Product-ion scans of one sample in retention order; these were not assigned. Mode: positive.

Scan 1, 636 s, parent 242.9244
Very strong (above 50% of base peak): [202.1085]
Strong (15-50%): [106.9506, 161.0820, 220.1189]
Medium (4-15%): [71.0856, 179.0924]
Weak (below 4%): [142.1593, 235.8278]

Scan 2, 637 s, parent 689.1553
Very strong (above 50% of base peak): [91.0574, 361.0247, 689.1556]
Strong (15-50%): [73.0469, 167.0554, 239.0947, 241.0916, 360.0293, 362.0259, 363.0240]

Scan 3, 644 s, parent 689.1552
Very strong (above 50% of base peak): [91.0574, 361.0245, 689.1583]
Strong (15-50%): [73.0467, 167.0555, 227.0401, 362.0259, 363.0238]
Medium (4-15%): [169.0525, 360.0298]

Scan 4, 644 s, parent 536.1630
Very strong (above 50% of base peak): [299.0613]
Strong (15-50%): [167.0553, 344.9747]
Medium (4-15%): [91.0574, 149.0447, 223.0628, 239.0950, 281.0505, 359.0275, 415.0362]

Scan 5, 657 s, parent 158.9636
Very strong (above 50% of base peak): [90.9766]
Medium (4-15%): [117.0917]
Weak (below 4%): [66.0340, 116.0905, 118.0402, 132.0553]

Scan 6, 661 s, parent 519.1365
Very strong (above 50% of base peak): [299.0614]
Strong (15-50%): [91.0573, 149.0449, 167.0553, 344.9757]
Medium (4-15%): [73.0469, 225.0435, 239.0941, 281.0510, 359.0279]

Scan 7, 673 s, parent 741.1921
Very strong (above 50% of base peak): [91.0573, 299.0613]
Strong (15-50%): [149.0450, 167.0555, 225.0426, 239.0949, 344.9752, 359.0273]
Medium (4-15%): [73.0469, 120.9658]

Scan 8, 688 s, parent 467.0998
Very strong (above 50% of base peak): [385.1775, 467.1017]
Strong (15-50%): [357.1453]
Medium (4-15%): [107.9811, 300.3693, 328.6561, 358.1501]

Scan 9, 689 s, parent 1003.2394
Very strong (above 50% of base peak): [1003.2415]
Strong (15-50%): [91.0572, 286.0102, 287.0072, 299.0620, 356.0703, 357.0677, 359.0259, 360.0275, 361.0254]

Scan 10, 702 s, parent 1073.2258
Very strong (above 50% of base peak): [541.1201, 542.1230, 543.1197]
Strong (15-50%): [467.1047, 468.0998, 615.1398, 616.1411, 617.1381, 1004.2466, 1005.2336]

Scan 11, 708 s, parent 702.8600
Very strong (above 50% of base peak): [226.9512]
Strong (15-50%): [90.9766, 158.9640]

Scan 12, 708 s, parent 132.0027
Very strong (above 50% of base peak): [90.9766]
Strong (15-50%): [74.0599]
Medium (4-15%): [88.0042, 89.0020, 97.0096]
Weak (below 4%): [89.1153, 91.0290]

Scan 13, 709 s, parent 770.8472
Very strong (above 50% of base peak): [226.9512]
Strong (15-50%): [158.9640]
Medium (4-15%): [90.9765]
Weak (below 4%): [362.9260]

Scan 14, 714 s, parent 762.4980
Very strong (above 50% of base peak): [167.9796, 184.0732]
Strong (15-50%): [185.9902, 327.2260, 415.2210, 441.2376, 480.2459, 506.2610, 762.4982]
Medium (4-15%): [301.2111]

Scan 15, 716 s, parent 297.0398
Very strong (above 50% of base peak): [171.0213, 215.0109]
Strong (15-50%): [113.0708, 187.0161, 189.0318, 233.0214]
Medium (4-15%): [205.0267, 212.0477, 228.0192, 256.0374]

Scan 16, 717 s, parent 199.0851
Very strong (above 50% of base peak): [115.9640]
Strong (15-50%): [117.9594, 133.9745]
Medium (4-15%): [74.9375, 116.9674, 135.9700, 156.9905]
Weak (below 4%): [92.9480]

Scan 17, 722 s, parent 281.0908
Very strong (above 50% of base peak): [217.0491]
Strong (15-50%): [84.9595, 199.0385]
Medium (4-15%): [235.0596, 240.0649]
Weak (below 4%): [102.9700, 189.0543]

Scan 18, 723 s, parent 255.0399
Very strong (above 50% of base peak): [170.0246]
Strong (15-50%): [188.0350, 214.0135, 232.0249]
Medium (4-15%): [113.0709, 186.0193, 211.0509, 255.0403]
Weak (below 4%): [191.0120, 204.0296]

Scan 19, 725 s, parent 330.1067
Very strong (above 50% of base peak): [234.0397, 265.8867]
Strong (15-50%): [90.9766, 215.0119, 225.8808, 237.8909, 237.9085, 266.8697, 283.8841, 284.8835]

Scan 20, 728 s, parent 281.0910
Very strong (above 50% of base peak): [217.0491]
Strong (15-50%): [84.9595, 199.0385]
Medium (4-15%): [235.0596, 240.0649]
Weak (below 4%): [102.9699, 189.0543]

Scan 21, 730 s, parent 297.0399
Very strong (above 50% of base peak): [113.0709, 201.0718, 215.0111, 228.0194]
Strong (15-50%): [171.0213, 187.0163, 189.0321, 233.0215, 274.0247]
Medium (4-15%): [214.9756]

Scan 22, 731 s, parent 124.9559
Very strong (above 50% of base peak): [81.0143, 90.0196]
Strong (15-50%): [60.9579, 83.0604]
Medium (4-15%): [72.0089, 83.9299, 99.0249]
Weak (below 4%): [102.0219]

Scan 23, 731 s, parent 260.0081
Very strong (above 50% of base peak): [113.0709, 173.0233]
Strong (15-50%): [114.0788, 155.0127, 188.0240, 191.0120]
Medium (4-15%): [155.9747, 191.0335, 196.0394, 217.0494]

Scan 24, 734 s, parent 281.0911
Very strong (above 50% of base peak): [217.0493]
Strong (15-50%): [84.9596, 199.0388]
Medium (4-15%): [235.0598, 240.0652]
Weak (below 4%): [102.9701, 189.0544]

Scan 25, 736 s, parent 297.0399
Very strong (above 50% of base peak): [113.0708, 171.0213, 215.0110]
Strong (15-50%): [187.0164, 189.0318, 201.0718, 214.9754, 228.0195, 233.0215, 274.0247]

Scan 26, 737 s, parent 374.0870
Very strong (above 50% of base peak): [113.0709, 260.0089]
Strong (15-50%): [114.0789, 188.0242]
Medium (4-15%): [187.0161, 202.0027, 208.0141, 214.0026]
Weak (below 4%): [115.9786, 170.9848]

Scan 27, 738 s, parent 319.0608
Very strong (above 50% of base peak): [204.9826, 222.9931]
Strong (15-50%): [113.0710, 223.0661, 254.8440, 255.8758, 272.8544]
Medium (4-15%): [205.0561, 244.8603, 246.0094]

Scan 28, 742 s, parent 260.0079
Very strong (above 50% of base peak): [113.0709]
Strong (15-50%): [114.0788, 188.0241]
Medium (4-15%): [173.0006, 208.0137, 225.8859]
Weak (below 4%): [170.9854, 173.0231, 191.0122, 207.8758]

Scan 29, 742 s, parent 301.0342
Very strong (above 50% of base peak): [113.0708]
Strong (15-50%): [114.0788, 188.0240, 260.0085]
Medium (4-15%): [170.9851, 202.0031, 208.0140, 214.0032, 235.8700, 253.8804]

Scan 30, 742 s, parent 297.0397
Very strong (above 50% of base peak): [113.0708, 215.0110]
Strong (15-50%): [171.0213, 187.0164, 189.0318, 201.0717, 228.0195, 233.0214, 274.0247]
Medium (4-15%): [214.9769]

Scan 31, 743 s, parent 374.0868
Very strong (above 50% of base peak): [113.0708, 260.0087]
Strong (15-50%): [114.0789, 188.0240]
Medium (4-15%): [170.9850, 187.0163, 202.0026, 208.0133, 214.0030, 215.0110]

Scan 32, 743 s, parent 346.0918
Very strong (above 50% of base peak): [113.0709, 232.0139]
Strong (15-50%): [188.0242, 214.0032, 226.8932]
Medium (4-15%): [208.0140, 208.8825, 250.0256, 253.8798, 280.8669]

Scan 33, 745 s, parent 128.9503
Very strong (above 50% of base peak): [85.0068, 86.0063]
Strong (15-50%): [94.0120, 95.0115, 111.9683]
Medium (4-15%): [88.0755, 97.0153, 122.0193]
Weak (below 4%): [108.0228, 109.0223]

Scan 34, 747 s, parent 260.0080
Very strong (above 50% of base peak): [113.0709]
Strong (15-50%): [114.0788, 188.0241]
Medium (4-15%): [170.9850, 173.0006, 208.0136]
Weak (below 4%): [115.9791, 191.0113, 202.0033, 225.8856]

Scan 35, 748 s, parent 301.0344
Very strong (above 50% of base peak): [113.0708]
Strong (15-50%): [114.0787, 188.0240, 260.0086]
Medium (4-15%): [170.9850, 197.8906, 202.0034, 208.0139, 214.0032, 253.8805]

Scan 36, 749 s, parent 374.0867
Very strong (above 50% of base peak): [113.0709, 260.0087]
Strong (15-50%): [114.0789, 188.0240]
Medium (4-15%): [187.0172, 208.0136, 214.0033, 215.0109, 253.8799, 307.9388]

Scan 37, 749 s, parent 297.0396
Very strong (above 50% of base peak): [113.0709, 171.0214, 215.0110, 233.0216]
Strong (15-50%): [187.0162, 189.0320, 201.0718, 228.0195]
Medium (4-15%): [205.0265, 256.0376]

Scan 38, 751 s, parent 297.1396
Very strong (above 50% of base peak): [113.0709, 171.0213, 215.0110]
Strong (15-50%): [187.0163, 189.0320, 233.0215]
Medium (4-15%): [201.0719, 205.0269, 228.0194, 256.0374]

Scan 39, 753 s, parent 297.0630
Very strong (above 50% of base peak): [171.0214, 215.0111]
Strong (15-50%): [113.0709, 187.0163, 189.0319, 233.0216]
Medium (4-15%): [201.0717, 205.0270, 212.0477, 256.0374]

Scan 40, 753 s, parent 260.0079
Very strong (above 50% of base peak): [113.0709]
Strong (15-50%): [114.0789, 188.0241]
Medium (4-15%): [173.0010, 191.0112, 208.0135]
Weak (below 4%): [115.9792, 170.9849, 202.0038, 215.0106]

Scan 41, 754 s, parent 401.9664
Very strong (above 50% of base peak): [215.0111, 233.0217]
Strong (15-50%): [113.0709, 171.0216]
Medium (4-15%): [187.0162, 189.0321, 256.0374, 264.8724, 282.8830, 308.8073]

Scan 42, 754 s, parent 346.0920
Very strong (above 50% of base peak): [113.0709, 232.0142]
Strong (15-50%): [188.0242, 208.8828, 214.0033, 226.8934, 253.8805]
Medium (4-15%): [250.0273, 276.8970, 280.8678]

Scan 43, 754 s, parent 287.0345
Very strong (above 50% of base peak): [222.9929]
Strong (15-50%): [204.9823]
Medium (4-15%): [246.0086]
Weak (below 4%): [113.0708]

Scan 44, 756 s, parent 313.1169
Very strong (above 50% of base peak): [217.0493]
Strong (15-50%): [84.9596, 199.0387, 220.9052, 248.9002, 266.9107]
Medium (4-15%): [113.0706, 192.9106, 225.8858, 235.0595]

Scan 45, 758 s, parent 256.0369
Very strong (above 50% of base peak): [113.0708, 171.0214, 187.0163, 189.0319, 215.0111]
Strong (15-50%): [233.0216]
Medium (4-15%): [205.0269, 212.0480]
Weak (below 4%): [85.0761, 256.0376]

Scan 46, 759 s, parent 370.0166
Very strong (above 50% of base peak): [215.0111]
Strong (15-50%): [113.0708, 201.0720, 232.9234, 233.0218, 280.8133, 328.9905]
Medium (4-15%): [250.9323, 273.0006, 347.0015]

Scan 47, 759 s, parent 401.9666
Very strong (above 50% of base peak): [215.0110, 233.0216]
Strong (15-50%): [113.0708, 171.0213]
Medium (4-15%): [187.0163, 189.0319, 205.0270, 256.0374, 264.8726, 282.8829]

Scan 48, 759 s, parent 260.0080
Very strong (above 50% of base peak): [113.0709]
Strong (15-50%): [114.0788, 188.0241]
Medium (4-15%): [115.9795, 173.0009, 191.0119, 208.0135]
Weak (below 4%): [170.9851, 194.9404, 202.0035]

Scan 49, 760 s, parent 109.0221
Very strong (above 50% of base peak): [86.0063, 87.0039]
Medium (4-15%): [95.0116, 96.0093]

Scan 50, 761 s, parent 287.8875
Very strong (above 50% of base peak): [222.9929]
Strong (15-50%): [204.9825]
Medium (4-15%): [205.9858, 223.9188, 223.9950, 246.0090]
Weak (below 4%): [113.0710, 197.8905, 226.8926, 241.8810]

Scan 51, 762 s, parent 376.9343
Very strong (above 50% of base peak): [113.0709, 187.0164, 215.0112]
Strong (15-50%): [171.0213, 189.0319, 205.0265, 233.0218, 260.9614, 304.9508]
Medium (4-15%): [306.8496]

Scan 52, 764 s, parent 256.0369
Very strong (above 50% of base peak): [113.0708, 171.0213, 187.0162, 215.0110]
Strong (15-50%): [189.0319, 233.0216]
Medium (4-15%): [205.0267, 212.0478]
Weak (below 4%): [85.0759, 173.0008]

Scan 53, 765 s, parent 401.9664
Very strong (above 50% of base peak): [215.0111, 233.0217]
Strong (15-50%): [113.0708, 171.0213]
Medium (4-15%): [187.0162, 189.0320, 205.0268, 256.0375, 264.8725, 282.8830]

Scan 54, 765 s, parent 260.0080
Very strong (above 50% of base peak): [113.0709]
Strong (15-50%): [114.0788, 188.0241]
Medium (4-15%): [173.0006, 191.0116, 208.0139]
Weak (below 4%): [115.9793, 170.9852, 194.9403, 236.9014]

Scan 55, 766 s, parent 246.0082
Very strong (above 50% of base peak): [176.9718, 222.9930]
Strong (15-50%): [128.9508, 146.9611, 186.0083, 194.9823, 204.0190, 204.9828, 222.0292, 223.0664]

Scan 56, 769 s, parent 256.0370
Very strong (above 50% of base peak): [113.0709, 171.0214, 187.0164, 189.0319, 215.0111]
Strong (15-50%): [233.0218]
Medium (4-15%): [85.0759, 205.0268, 212.0477]
Weak (below 4%): [173.0007]

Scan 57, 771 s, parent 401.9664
Very strong (above 50% of base peak): [215.0112, 233.0217]
Strong (15-50%): [113.0709, 171.0216, 189.0319]
Medium (4-15%): [187.0165, 256.0378, 264.8722, 282.8827, 308.8065]

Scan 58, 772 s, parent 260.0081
Very strong (above 50% of base peak): [113.0708]
Strong (15-50%): [114.0788, 188.0240]
Medium (4-15%): [115.9793, 155.9743, 170.9847, 173.0007, 191.0121, 202.0030, 208.0137]

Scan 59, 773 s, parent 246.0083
Very strong (above 50% of base peak): [176.9718, 222.9930]
Strong (15-50%): [186.0085, 194.9824, 204.0190, 204.9824, 222.0294, 223.0661]
Medium (4-15%): [128.9507, 203.9038]

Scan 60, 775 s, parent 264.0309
Very strong (above 50% of base peak): [179.0156]
Strong (15-50%): [113.0708, 213.0354, 223.0055, 225.0434, 241.0329]
Medium (4-15%): [186.0087, 223.0646, 223.9187]
Weak (below 4%): [115.0866]

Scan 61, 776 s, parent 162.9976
Very strong (above 50% of base peak): [139.9819]
Strong (15-50%): [105.0334, 116.9660, 121.9577, 140.0295]
Medium (4-15%): [80.9450, 121.0945, 138.9858]
Weak (below 4%): [80.9311, 98.9553]

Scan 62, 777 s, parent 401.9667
Very strong (above 50% of base peak): [215.0110, 233.0218]
Strong (15-50%): [113.0709, 171.0215, 187.0163]
Medium (4-15%): [189.0316, 256.0378, 264.8731, 282.8836, 308.8073]

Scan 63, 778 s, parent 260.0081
Very strong (above 50% of base peak): [113.0709]
Strong (15-50%): [114.0789, 188.0242]
Medium (4-15%): [155.9746, 170.9850, 172.9527, 173.0003, 191.0122, 194.9404]
Weak (below 4%): [202.0034]

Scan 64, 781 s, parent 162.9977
Very strong (above 50% of base peak): [139.9820]
Strong (15-50%): [105.0334, 116.9661, 121.9577]
Medium (4-15%): [80.9450, 138.9856, 140.0298]
Weak (below 4%): [80.9314, 98.9554, 121.0947]

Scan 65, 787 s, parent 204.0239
Very strong (above 50% of base peak): [139.9820]
Strong (15-50%): [121.9577, 163.0180]
Medium (4-15%): [116.9661, 138.9858, 145.0076, 162.9981, 181.0283]
Weak (below 4%): [111.9682, 151.0183]

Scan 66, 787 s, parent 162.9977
Very strong (above 50% of base peak): [139.9820]
Strong (15-50%): [105.0335, 116.9661, 121.9577]
Medium (4-15%): [80.9450, 138.9860, 140.0297]
Weak (below 4%): [98.9553, 121.0946]

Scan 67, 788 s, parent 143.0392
Very strong (above 50% of base peak): [79.0178, 88.0230, 120.0235]
Medium (4-15%): [56.9651, 70.0126, 78.9969, 97.0075, 102.0129]
Weak (below 4%): [97.0283, 143.0396]

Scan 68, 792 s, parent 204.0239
Very strong (above 50% of base peak): [139.9820]
Strong (15-50%): [121.9578, 163.0181, 181.0285]
Medium (4-15%): [116.9662, 138.9860, 145.0076, 162.9980]
Weak (below 4%): [80.9450, 151.0181]

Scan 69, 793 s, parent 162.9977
Very strong (above 50% of base peak): [139.9820]
Strong (15-50%): [105.0334, 116.9661, 121.9577]
Medium (4-15%): [80.9450, 138.9857, 140.0297]
Weak (below 4%): [98.9555]

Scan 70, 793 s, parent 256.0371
Very strong (above 50% of base peak): [113.0709, 171.0215, 187.0163, 189.0319, 215.0112]
Strong (15-50%): [205.0267, 233.0216]
Medium (4-15%): [155.9752, 173.0009, 212.0481]

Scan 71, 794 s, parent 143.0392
Very strong (above 50% of base peak): [120.0235]
Strong (15-50%): [79.0178, 88.0231]
Medium (4-15%): [56.9651, 70.0126, 78.9971, 97.0075, 102.0129]
Weak (below 4%): [97.0284, 143.0397]

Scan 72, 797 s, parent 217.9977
Very strong (above 50% of base peak): [176.9719]
Strong (15-50%): [128.9507, 131.0015, 149.0121, 177.0066, 194.9824, 195.0719]
Medium (4-15%): [146.9611, 167.0226, 194.9439]

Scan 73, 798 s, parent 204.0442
Very strong (above 50% of base peak): [139.9820]
Strong (15-50%): [121.9577, 163.0180, 181.0285]
Medium (4-15%): [116.9661, 138.9858, 145.0076, 162.9980]
Weak (below 4%): [151.0182]

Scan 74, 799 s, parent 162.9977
Very strong (above 50% of base peak): [139.9820]
Strong (15-50%): [105.0335, 116.9661, 121.9577]
Medium (4-15%): [80.9450, 138.9859, 140.0296]
Weak (below 4%): [98.9555]

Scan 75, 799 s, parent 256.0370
Very strong (above 50% of base peak): [113.0709, 171.0214, 187.0163, 189.0320, 215.0112]
Strong (15-50%): [205.0270, 233.0211]
Medium (4-15%): [155.9745, 173.0004, 212.0482]

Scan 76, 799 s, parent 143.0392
Very strong (above 50% of base peak): [120.0235]
Strong (15-50%): [79.0178, 88.0231]
Medium (4-15%): [78.9970, 97.0075, 102.0129]
Weak (below 4%): [56.9651, 60.9866, 70.0126, 143.0398]

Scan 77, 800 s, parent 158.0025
Very strong (above 50% of base peak): [106.9919, 115.9640, 125.0025]
Strong (15-50%): [97.0076, 133.9745]
Medium (4-15%): [56.9651, 74.9376, 116.0899, 117.9597, 128.9506]

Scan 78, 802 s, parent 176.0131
Very strong (above 50% of base peak): [106.9919, 125.0025]
Strong (15-50%): [158.0029, 176.0135]
Medium (4-15%): [97.0076, 123.0234, 128.9508, 135.0231, 148.0183, 151.9371]

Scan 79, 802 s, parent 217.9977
Very strong (above 50% of base peak): [149.0121, 176.9719]
Strong (15-50%): [128.9506, 131.0015, 177.0066, 194.9824]
Medium (4-15%): [146.9613, 167.0225, 194.9438, 195.0719]

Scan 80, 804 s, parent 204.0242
Very strong (above 50% of base peak): [139.9820]
Strong (15-50%): [163.0179, 181.0285]
Medium (4-15%): [116.9663, 121.9578, 138.9859, 145.0076, 162.9982]
Weak (below 4%): [151.0181]

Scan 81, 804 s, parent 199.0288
Very strong (above 50% of base peak): [106.9919, 125.0025, 158.0028]
Strong (15-50%): [115.9640, 128.9507, 176.0134]
Medium (4-15%): [126.9554, 135.9451, 146.9612, 158.9614]

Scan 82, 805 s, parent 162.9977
Very strong (above 50% of base peak): [139.9820]
Strong (15-50%): [116.9661, 121.9578]
Medium (4-15%): [80.9450, 105.0334, 138.9859, 140.0297]
Weak (below 4%): [98.9555]

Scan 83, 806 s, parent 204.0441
Very strong (above 50% of base peak): [139.9820]
Strong (15-50%): [145.0075, 163.0179, 181.0285]
Medium (4-15%): [116.9661, 121.9576, 138.9858, 162.9982]
Weak (below 4%): [133.0074, 151.0182]

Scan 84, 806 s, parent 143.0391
Very strong (above 50% of base peak): [120.0235]
Strong (15-50%): [79.0178, 88.0230]
Medium (4-15%): [78.9970, 97.0075, 102.0129]
Weak (below 4%): [56.9650, 60.9867, 70.0125, 143.0397]

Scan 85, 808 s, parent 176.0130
Very strong (above 50% of base peak): [125.0025]
Strong (15-50%): [97.0076, 106.9919, 158.0029, 176.0133]
Medium (4-15%): [123.0231, 128.9509, 135.0230, 148.0184, 151.9377]

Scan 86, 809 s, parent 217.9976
Very strong (above 50% of base peak): [149.0121, 176.9719, 177.0067]
Strong (15-50%): [128.9507, 131.0014, 167.0226, 194.9436, 194.9824, 195.0179]
Medium (4-15%): [146.9610]

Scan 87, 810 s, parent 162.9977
Very strong (above 50% of base peak): [139.9820]
Strong (15-50%): [105.0335, 116.9661]
Medium (4-15%): [80.9450, 121.9578, 138.9859]
Weak (below 4%): [98.9555, 140.0299, 145.0075]

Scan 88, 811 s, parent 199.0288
Very strong (above 50% of base peak): [106.9919, 125.0024, 158.0028]
Strong (15-50%): [115.9639, 128.9507, 176.0132]
Medium (4-15%): [97.0075, 126.9551, 146.9611, 158.9612]

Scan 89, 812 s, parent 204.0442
Very strong (above 50% of base peak): [139.9820, 163.0179]
Strong (15-50%): [145.0075, 181.0285]
Medium (4-15%): [116.9659, 121.9578, 138.9857, 151.0183, 162.9982]
Weak (below 4%): [133.0078]

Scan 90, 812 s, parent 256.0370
Very strong (above 50% of base peak): [113.0708, 171.0215, 187.0162, 189.0318, 215.0113]
Strong (15-50%): [233.0213]
Medium (4-15%): [135.0232, 155.9745, 173.9110, 205.0272]

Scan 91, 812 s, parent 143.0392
Very strong (above 50% of base peak): [120.0235]
Medium (4-15%): [78.9970, 79.0178, 88.0231, 97.0075, 102.0129]
Weak (below 4%): [60.9866, 143.0396]

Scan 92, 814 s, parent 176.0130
Very strong (above 50% of base peak): [106.9919, 125.0025]
Strong (15-50%): [97.0076, 158.0028, 176.0133]
Medium (4-15%): [123.0231, 128.9508, 135.0231, 148.0182, 151.9377]

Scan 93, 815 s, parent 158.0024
Very strong (above 50% of base peak): [106.9919, 115.9639, 125.0024]
Strong (15-50%): [97.0075]
Medium (4-15%): [56.9650, 74.9376, 97.9913, 128.9508, 133.9745, 135.9453]

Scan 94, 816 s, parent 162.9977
Very strong (above 50% of base peak): [139.9820]
Strong (15-50%): [105.0334, 116.9661]
Medium (4-15%): [80.9450, 121.9578, 138.9858, 140.0295]
Weak (below 4%): [98.9554, 145.0076]

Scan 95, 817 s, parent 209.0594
Very strong (above 50% of base peak): [84.9597]
Strong (15-50%): [125.9862, 135.0231, 143.9967, 173.0389, 184.9692, 209.0598]
Medium (4-15%): [102.9701, 123.0231, 153.0337]

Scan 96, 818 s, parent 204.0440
Very strong (above 50% of base peak): [139.9820, 163.0179]
Strong (15-50%): [145.0075, 181.0284]
Medium (4-15%): [116.9661, 121.9578, 138.9862, 151.0179]
Weak (below 4%): [81.0005, 133.0074]

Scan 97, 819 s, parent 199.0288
Very strong (above 50% of base peak): [106.9918, 125.0024, 158.0028]
Strong (15-50%): [115.9640, 128.9506, 176.0134]
Medium (4-15%): [126.9553, 135.9453, 146.9613, 158.9612]

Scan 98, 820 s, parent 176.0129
Very strong (above 50% of base peak): [125.0024]
Strong (15-50%): [97.0075, 106.9919, 158.0028, 176.0133]
Medium (4-15%): [123.0232, 128.9506, 135.0231, 148.0183, 151.9375]

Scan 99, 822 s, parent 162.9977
Very strong (above 50% of base peak): [139.9820]
Strong (15-50%): [105.0334, 116.9661]
Medium (4-15%): [80.9450, 121.9577, 138.9858, 140.0297]
Weak (below 4%): [98.9554, 145.0076]

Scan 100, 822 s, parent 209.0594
Very strong (above 50% of base peak): [84.9597, 209.0598]
Strong (15-50%): [102.9702, 125.9862, 135.0231, 143.9968, 173.0390, 184.9692]
Medium (4-15%): [123.0230, 153.0339]

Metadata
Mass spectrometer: Q Exactive
Method: LC-MS/MS, Q Exactive, DDA
Run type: blank
Data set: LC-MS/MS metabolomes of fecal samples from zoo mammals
